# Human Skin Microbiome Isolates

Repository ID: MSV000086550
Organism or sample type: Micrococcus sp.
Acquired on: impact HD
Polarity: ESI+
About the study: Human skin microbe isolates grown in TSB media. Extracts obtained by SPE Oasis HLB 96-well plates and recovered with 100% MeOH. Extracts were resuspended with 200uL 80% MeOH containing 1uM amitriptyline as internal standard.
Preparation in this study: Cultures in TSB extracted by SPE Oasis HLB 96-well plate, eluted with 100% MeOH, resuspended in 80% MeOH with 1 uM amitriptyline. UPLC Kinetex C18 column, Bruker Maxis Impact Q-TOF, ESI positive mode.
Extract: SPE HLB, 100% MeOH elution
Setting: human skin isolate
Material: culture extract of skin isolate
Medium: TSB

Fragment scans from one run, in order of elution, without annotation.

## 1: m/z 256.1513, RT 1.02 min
244.1503/100|70.0316/67|127.0612/59|147.0897/59|130.0612/44|183.1296/37|129.0769/33|155.0592/31|84.0497/28|226.1387/18|245.1532/11|86.0662/10|211.1274/9|209.1107/8|195.0938/7|148.0913/4|101.0786/4|120.0543/4|71.0338/4|116.0440/3|227.1265/3|184.1336/3|115.0601/3

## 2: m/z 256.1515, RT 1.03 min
244.1508/100|70.0317/82|127.0611/66|147.0895/64|130.0610/48|183.1301/40|84.0497/37|129.0767/36|155.0588/34|226.1381/20|86.0648/13|245.1525/11|211.1269/10|209.1113/9|195.0946/6|115.0592/6|148.0912/6|184.1315/5|227.1232/5|149.0853/4|71.0354/4|110.0438/4|128.0648/3|98.0312/3|125.0449/3

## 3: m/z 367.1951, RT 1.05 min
188.0516/100|110.0438/98|231.1077/90|181.0768/70|129.0771/62|284.1245/54|130.0245/43|209.0753/40|147.0529/37|84.0137/30|249.0840/29|146.0363/19|70.0315/17|232.1106/17|156.0554/16|367.1950/16|86.0657/16|205.0785/16|182.0800/15|267.0961/15|189.0542/14|280.1587/13|238.1480/11|266.1497/11|266.1098/11|155.0647/10|84.0491/10|101.0426/10

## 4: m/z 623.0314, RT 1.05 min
540.0043/100|623.0317/93|477.9859/38|558.0150/32|393.9636/19|475.9883/18|455.9820/17|415.9665/12|413.9702/11|351.9519/9|331.9444/9|541.0062/7|289.9313/6|457.9781/6|353.9462/5|287.9351/4|329.9488/4

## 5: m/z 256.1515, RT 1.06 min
244.1500/100|70.0316/82|127.0608/62|147.0895/54|130.0607/49|129.0766/32|183.1291/32|84.0496/30|155.0588/22|86.0657/16|226.1389/15|245.1542/10|211.1261/8|209.1107/8|227.1222/7|184.1344/5|195.0941/5|110.0431/4|171.0910/4|148.0921/4|71.0354/4|115.0580/3|120.0550/3

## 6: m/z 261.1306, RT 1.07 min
84.0132/100|86.0656/86|198.0941/36|130.0248/35|170.0964/19|132.0777/17|110.0440/16|244.1016/13|130.9766/13|84.0491/12|148.9902/12|152.0843/11|167.0011/10|146.0351/9|171.0923/9|120.0542/8|102.0270/8|157.0541/8|87.0693/6|147.0877/6|122.0319/6|112.0007/6|85.0163/5|129.0774/5|142.0294/5|136.0525/4|133.0075/4|197.1092/4

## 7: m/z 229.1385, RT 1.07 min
116.0439/100|86.0657/73|141.0784/46|70.0317/43|84.0495/41|129.0765/31|113.0802/26|124.9923/18|134.9984/18|169.0764/16|113.0068/11|84.0121/11|209.0433/10|122.9996/10|173.0163/9|136.9929/8|72.0480/8|85.0088/7|110.0429/7|116.9867/7|117.0471/6|211.0919/6|155.0096/6|106.9798/6|161.0204/5|130.0399/4|142.0803/4|143.0050/4

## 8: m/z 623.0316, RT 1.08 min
540.0045/100|623.0319/97|477.9852/36|558.0153/33|393.9638/22|475.9896/18|455.9823/18|413.9709/12|415.9657/12|541.0054/9|331.9439/9|289.9315/8|351.9496/7|353.9468/5|457.9804/5

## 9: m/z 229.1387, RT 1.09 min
116.0434/100|86.0656/62|70.0316/42|84.0497/38|141.0785/36|113.0804/30|122.9969/12|124.9951/11|129.0762/11|85.0095/9|136.9944/8|72.0474/8|209.0403/7|169.0756/7|173.0180/6|134.9986/6|211.0883/6|84.0123/6|110.0419/5|155.0072/5|113.0070/5|116.9866/5|69.0361/4|130.9737/4|157.0553/4|98.9753/4|87.0692/4|106.9795/4

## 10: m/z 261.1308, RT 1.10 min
86.0655/100|84.0130/89|198.0949/30|130.0252/29|130.9758/27|130.0389/19|170.0979/16|132.0794/15|148.9902/15|120.0546/15|110.0449/15|159.0688/13|84.0497/11|133.0069/11|70.0321/11|146.0350/11|244.1052/11|171.0932/10|69.0367/9|129.0749/8|142.0269/8|171.0414/8|144.0578/8|155.0601/8|147.0890/7|132.0547/7|85.0167/7|150.0377/6

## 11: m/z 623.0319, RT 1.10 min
623.0317/100|540.0040/98|477.9851/38|558.0151/30|475.9899/20|393.9644/18|455.9821/18|413.9713/12|415.9667/11|331.9430/10|541.0047/9|351.9510/8|289.9316/7|457.9794/6|395.9597/5|478.9823/4|269.9216/4

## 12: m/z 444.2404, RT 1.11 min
244.1138/100|230.0972/54|147.0534/53|173.1076/29|130.0246/17|70.0316/16|227.0860/12|245.1176/11|213.0698/11|86.0654/9|185.1459/7|133.0355/7|231.0997/4|148.0557/4|155.0590/3

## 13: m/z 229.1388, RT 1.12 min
116.0439/100|86.0659/81|70.0317/47|84.0493/33|141.0784/24|113.0796/21|134.9991/18|122.9974/15|124.9923/14|129.0768/12|120.0540/12|130.9763/11|155.0073/10|148.9886/9|106.9799/8|136.9985/8|117.0459/7|116.9847/7|161.0196/7|113.0076/6|209.0475/6|114.0152/5|71.0346/5|211.0903/5|84.0131/5|111.9883/4|183.1311/4|153.0121/4

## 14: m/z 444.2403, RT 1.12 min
244.1138/100|147.0534/52|230.0976/40|173.1079/32|70.0316/13|227.0867/12|130.0250/12|213.0701/12|245.1166/10|86.0652/8|231.1008/5|133.0365/5|185.1453/5|129.0764/5|155.0593/3

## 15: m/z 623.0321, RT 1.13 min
540.0034/100|623.0319/94|477.9851/37|558.0146/31|393.9635/21|455.9829/20|475.9897/19|413.9706/16|415.9658/15|331.9455/11|541.0067/9|351.9507/8|289.9312/6|353.9448/5|457.9791/5|269.9242/4

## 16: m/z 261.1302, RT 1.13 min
84.0130/100|86.0655/86|142.0269/24|198.0928/23|130.0260/21|132.0767/19|171.0930/16|84.0489/16|130.9760/13|169.0638/12|152.0835/12|110.0427/11|120.0547/10|244.1014/10|146.0374/10|170.0969/8|133.0071/8|114.0270/8|144.0568/8|159.0706/7|157.0523/7|148.9883/6|170.0397/6|70.0311/6|129.0775/6|150.0355/6|91.0233/5|167.0005/5

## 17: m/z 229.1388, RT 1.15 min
116.0440/100|86.0652/50|70.0320/39|130.9777/12|84.0494/12|134.9974/11|122.9979/10|106.9807/9|120.0544/8|124.9924/7|149.0189/7|136.9954/7|209.0416/6|155.0066/5|114.0151/5|117.0489/5|110.0437/5|167.0002/5|181.0770/4|141.0771/4|148.9880/4|161.0175/4|69.0366/4|129.0773/4|205.0777/4|191.0322/3|72.0468/3|94.0369/3

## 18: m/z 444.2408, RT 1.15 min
244.1141/100|147.0535/45|173.1078/25|230.0972/25|130.0245/16|70.0314/13|227.0859/11|245.1168/11|86.0659/6|213.0709/5|148.0556/4|185.1446/3|133.0355/3

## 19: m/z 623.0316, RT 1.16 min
540.0035/100|623.0309/93|477.9853/35|558.0146/31|393.9635/21|475.9906/21|455.9828/18|415.9674/16|413.9705/13|541.0063/11|331.9456/11|351.9501/8|457.9814/6|353.9466/5|289.9321/5|373.9581/4|395.9617/4

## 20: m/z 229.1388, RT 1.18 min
116.0437/100|86.0656/51|70.0311/24|130.9760/13|134.9988/13|124.9943/10|72.0481/8|122.9971/7|170.0468/7|148.9876/6|155.0083/6|167.0011/6|114.0164/6|130.0374/5|136.9938/5|113.0817/5|71.0372/4|104.9844/4|149.0177/4|173.0187/4|129.0778/4|113.0085/3|120.0541/3|110.0444/3|177.0827/3|112.9626/3|171.0388/3|117.0453/3

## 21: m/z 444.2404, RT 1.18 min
244.1143/100|147.0532/51|173.1075/26|130.0244/15|230.0972/14|245.1172/12|227.0855/12|70.0317/12|86.0657/6|174.1114/4|213.0697/4|148.0558/3|231.1003/3

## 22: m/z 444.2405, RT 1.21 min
244.1140/100|147.0532/49|173.1081/25|130.0252/13|227.0876/13|245.1158/11|230.0975/11|70.0314/11|86.0654/6|148.0565/5|213.0718/3|169.1118/3

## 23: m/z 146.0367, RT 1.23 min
146.0366/100|91.0241/13|117.0300/11|118.0387/8|128.0237/6|104.0211/5|77.0063/3|94.0354/1|113.0001/1|144.0587/1|95.0182/1|90.0162/1|116.0224/1|105.0209/1|92.0283/1|65.0053/1|112.9680/1

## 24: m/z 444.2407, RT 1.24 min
244.1137/100|147.0532/49|173.1082/27|245.1172/16|227.0854/13|130.0248/12|70.0314/12|86.0656/6|188.0513/6|148.0563/5|155.0591/5|230.0974/4|129.0783/4|127.0599/4|174.1091/4|211.1256/3|116.0445/3

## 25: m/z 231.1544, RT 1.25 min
72.0477/100|116.0433/56|86.0660/42|70.0313/34|120.0538/24|148.9894/24|130.9768/16|122.9975/13|134.9981/11|110.0441/8|155.0076/7|124.9941/7|113.0786/6|167.0011/6|98.9468/5|104.9856/5|106.9811/5|179.0988/5|132.0797/5|136.9959/5|110.9972/5|187.0486/4|105.0424/4|149.0171/4|173.0165/4|161.0164/4|92.9911/4|112.9646/4

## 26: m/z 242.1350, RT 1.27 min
84.0131/100|197.1102/91|86.0655/83|129.0408/27|169.1114/19|197.0524/17|141.0783/15|120.0543/14|225.1061/13|152.0845/11|91.0243/9|70.0310/9|113.0805/9|84.0506/8|141.0418/7|169.0564/7|130.9771/7|175.0629/6|148.9892/6|198.1144/5|154.0488/5|198.0576/5|155.0585/5|129.0762/4|101.0417/4|110.0439/3|87.0686/3|152.0255/3

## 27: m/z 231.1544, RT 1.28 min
72.0473/100|116.0441/59|86.0658/53|70.0315/31|130.9757/24|124.9930/17|134.9997/14|148.9900/13|120.0539/12|122.9976/12|132.0765/8|149.0847/7|104.9843/7|116.9854/7|73.0516/7|197.1077/7|84.0486/6|166.9999/6|110.0445/6|136.9938/6|98.9460/6|149.0196/6|112.9619/5|132.9814/5|125.0457/5|113.0796/5|114.0161/5|141.0783/5

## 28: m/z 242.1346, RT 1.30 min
84.0132/100|197.1096/100|86.0654/95|197.0523/27|129.0416/26|169.1118/26|141.0793/17|91.0234/15|198.1133/10|70.0317/10|152.0833/10|130.0408/8|169.0542/7|225.1074/7|84.0499/7|113.0815/7|198.0560/6|85.0152/6|101.0424/6|120.0557/5|148.9894/5|127.0252/5|141.0412/5|157.0526/4|130.9754/4|151.1009/4|132.0151/4|96.0505/4

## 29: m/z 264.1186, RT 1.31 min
91.0246/100|175.0660/83|130.0401/71|203.0629/49|157.0535/48|158.0376/36|120.0549/33|147.0692/26|70.0314/23|245.0756/14|103.0268/12|92.0269/12|110.0436/12|176.0678/9|84.0481/9|86.0657/9|264.1205/8|146.0366/7|171.0894/6|159.0724/5|167.0414/5|132.0545/5|131.0423/4|171.0410/4|144.0574/4|112.0588/4|129.0779/4|132.0226/4

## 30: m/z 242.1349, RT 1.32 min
197.1093/100|86.0651/92|84.0129/89|197.0514/21|129.0403/18|141.0793/13|169.1115/13|120.0547/13|121.0398/12|225.1063/10|198.1126/10|152.0836/8|91.0235/8|130.9775/8|141.0399/7|129.0771/6|113.0815/6|70.0325/6|84.0485/6|175.0647/6|154.0502/5|130.0406/5|69.0355/5|96.0153/5|157.0545/5|158.0379/4|148.9913/4|185.0522/4

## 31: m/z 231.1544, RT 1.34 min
72.0478/100|116.0433/62|86.0652/51|134.9990/24|124.9937/20|70.0312/19|130.9775/19|148.9885/17|149.0838/16|110.0435/16|129.0771/12|136.9969/11|141.0789/10|84.0494/10|122.9963/10|132.9832/9|155.0070/8|113.0791/8|134.9791/6|120.0548/6|84.0132/6|116.9615/6|132.0766/6|116.9859/6|104.9844/6|173.0177/5|130.0379/5|140.0442/5

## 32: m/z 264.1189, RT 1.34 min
91.0236/100|175.0659/92|130.0397/73|203.0636/57|70.0317/47|157.0536/33|120.0543/27|245.0770/22|147.0680/16|158.0368/16|110.0442/11|204.0687/9|176.0687/8|264.1157/7|86.0652/7|92.0259/7|169.1129/7|132.0545/6|155.0575/6|129.0743/6|132.0219/5|146.0366/4|159.0667/4|99.0263/4|71.0358/4|244.1511/4|112.0013/3|148.9882/3

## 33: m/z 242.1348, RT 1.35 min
84.0129/100|86.0658/92|197.1093/87|120.0550/25|197.0523/19|91.0250/19|169.1123/19|84.0509/19|152.0853/15|141.0782/14|130.0418/12|70.0327/12|169.0544/10|129.0416/10|179.0388/10|130.9762/9|198.1124/9|203.0634/9|141.0406/9|113.0788/9|148.9903/9|110.0442/8|179.0958/8|225.1066/8|154.0540/7|157.0531/7|129.0780/7|85.0151/7

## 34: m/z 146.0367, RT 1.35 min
146.0367/100|91.0240/13|117.0301/12|118.0392/9|128.0231/8|104.0216/6|144.0596/3|89.0077/2|113.0017/2|129.0269/2|95.0210/2|105.0154/1|92.0229/1|143.0467/1|111.9968/1|77.0059/1|65.0049/1

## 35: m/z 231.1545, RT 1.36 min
72.0475/100|116.0432/48|86.0661/39|149.0840/32|70.0319/25|134.9979/22|130.9768/20|124.9930/16|141.0789/16|120.0545/13|113.0800/12|84.0492/11|122.9978/11|148.9890/9|110.0436/9|103.0261/8|116.9856/8|159.0706/8|149.0174/7|85.0088/7|132.0760/7|169.0762/7|129.0754/7|136.9947/6|187.0057/6|73.0495/6|155.0067/6|135.0671/6

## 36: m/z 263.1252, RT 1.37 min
70.0316/100|175.0664/74|91.0246/67|130.0400/57|120.0549/49|158.0394/38|157.0539/37|203.0627/36|197.1089/34|156.0548/33|147.0696/23|110.0447/18|169.1129/14|86.0659/14|92.0271/12|103.0263/10|146.0354/10|136.0529/10|84.0492/10|71.0337/9|84.0135/9|176.0697/8|166.0673/8|132.0192/8|121.0571/8|171.0431/7|130.9778/7|148.9882/7

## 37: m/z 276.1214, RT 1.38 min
120.0545/100|231.0959/12|186.0715/12|84.0135/11|121.0574/5|143.0219/4|103.0258/4|115.0222/4|130.0393/4|91.0243/3|185.0368/3

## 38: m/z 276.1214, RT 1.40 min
120.0545/100|231.0966/17|186.0723/12|84.0135/11|121.0576/7|115.0233/5|103.0253/4|91.0244/3|146.0372/3|143.0206/3

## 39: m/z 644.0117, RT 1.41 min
644.0103/100|244.1131/12|642.3212/11|641.3005/10|127.0609/10|259.0962/9|70.0337/8|242.1006/7|286.1265/7|187.0853/7|642.3662/7|349.1404/6|189.0704/6|197.1105/6|129.0756/5|583.3047/5|115.0576/5|545.2697/5|458.1912/5

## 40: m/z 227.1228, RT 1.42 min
227.1231/100|86.0291/82|114.0643/45|136.0872/27|170.0481/26|199.1255/24|137.0845/16|182.0976/14|72.0117/13|154.1010/12|149.0840/12|191.0978/11|116.0444/11|210.0938/11|124.9923/11|134.9986/10|68.0160/9|122.9970/9|114.0275/8|134.0693/8|153.1155/8|209.1103/7|141.0792/7|148.9902/7|86.0657/6|106.9812/6|70.0324/6|135.0671/6

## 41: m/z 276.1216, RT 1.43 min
120.0547/100|231.0973/20|84.0133/13|186.0713/12|121.0572/4|143.0222/4|259.0927/4|103.0256/4|203.1001/3|146.0358/3

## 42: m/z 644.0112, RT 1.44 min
644.0099/100|244.1156/20|642.3082/12|641.3100/10|171.0551/9|368.1894/8|155.0582/8|110.0435/8|127.0632/7|226.1062/7|143.0567/7|622.0255/7|259.0916/6|458.1911/6|129.0768/6|86.0283/6|416.0773/6|240.1214/5|189.0662/5|504.2363/5|242.0988/5|597.2748/5|369.1388/5|337.1458/5|317.0924/5

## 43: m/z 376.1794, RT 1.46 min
233.1127/100|136.0510/51|70.0312/20|261.1104/18|116.0435/18|279.1207/16|234.1169/13|129.0767/8|137.0537/7|130.9755/5|280.1248/4|143.0937/4|115.0611/3|283.0986/3|199.1608/3|84.0493/3|86.0652/3

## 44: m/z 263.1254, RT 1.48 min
107.0211/100|136.0511/56|197.1100/56|70.0318/40|154.0515/34|169.1122/25|155.0591/23|141.0785/19|113.0447/14|119.0222/13|120.0543/12|110.0434/11|91.0235/11|261.1091/10|188.0852/9|86.0641/9|137.0545/8|98.0304/8|147.0204/8|101.0430/8|84.0133/7|175.0655/7|156.0537/6|153.0427/6|152.0834/6|108.0246/5|84.0490/5|113.0797/5

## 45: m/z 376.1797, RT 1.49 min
233.1124/100|136.0512/40|116.0445/22|279.1214/19|70.0319/17|261.1104/13|234.1156/12|129.0768/10|283.0948/9|86.0656/8|127.0602/7|155.0593/5|262.1105/5|120.0530/5|171.0918/5|130.9755/4|137.0552/4|115.0605/3|164.0477/3|148.9905/3

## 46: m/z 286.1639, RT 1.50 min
70.0317/100|183.1294/67|86.0651/21|84.0499/15|189.1043/14|177.0346/13|183.0361/12|120.0548/10|148.9882/8|205.0498/8|130.9770/8|129.0771/7|261.1075/7|211.1271/7|155.0590/7|167.0013/7|146.0359/6|184.1349/5|115.0598/5|112.0602/5|110.0411/5|157.0731/5|157.0526/5|140.0446/5|164.9628/5|152.0480/5|127.0596/5|83.0310/4

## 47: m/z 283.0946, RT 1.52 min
70.0320/100|183.1293/46|110.0431/34|86.0650/33|183.0378/19|84.0498/17|120.0539/13|136.0522/12|283.0948/12|164.9648/9|211.0983/8|189.1055/8|146.9537/8|130.9756/8|148.9850/7|219.0924/7|211.1221/7|87.0694/6|93.0403/6|108.0201/6|157.0524/6|129.0762/6|209.0418/6|173.0534/6|249.0560/5|130.0616/5|177.0835/5|73.9894/5

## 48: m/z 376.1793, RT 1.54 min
233.1132/100|136.0509/56|283.0941/33|261.1094/23|116.0438/22|70.0315/22|279.1215/21|234.1161/14|127.0611/10|129.0766/9|86.0644/8|120.0561/7|130.9759/7|155.0594/6|147.0522/6|376.1839/5|130.0236/5|231.1081/5|110.0443/4|217.1162/4|213.1052/4|284.0999/4|117.0476/4|84.0498/4|171.0562/4|86.0294/3|156.0550/3|171.0915/3

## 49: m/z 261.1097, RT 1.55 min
107.0213/100|136.0515/62|154.0510/39|155.0585/25|113.0436/14|119.0228/12|70.0318/12|188.0875/11|197.1099/11|261.1085/8|147.0208/8|108.0246/7|91.0240/6|98.0313/5|233.1127/5|137.0529/5|153.0428/4|169.1125/3|164.0492/3

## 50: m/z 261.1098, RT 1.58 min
107.0212/100|136.0510/60|154.0509/35|155.0589/27|113.0438/14|119.0229/12|70.0316/12|261.1095/11|120.0540/10|197.1095/9|188.0870/9|91.0242/8|170.0466/8|147.0204/8|98.0309/7|233.1125/6|153.0434/6|108.0252/6|137.0535/5|169.1124/4|96.0153/3

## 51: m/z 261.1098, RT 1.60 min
107.0212/100|136.0511/66|154.0514/37|170.0475/26|155.0589/25|120.0544/22|113.0440/17|261.1091/13|70.0315/11|119.0230/10|188.0877/9|91.0240/8|233.1122/8|147.0208/8|197.1091/8|86.0292/7|98.0306/6|153.0438/6|108.0246/6|170.0758/5|137.0531/4|114.0277/4
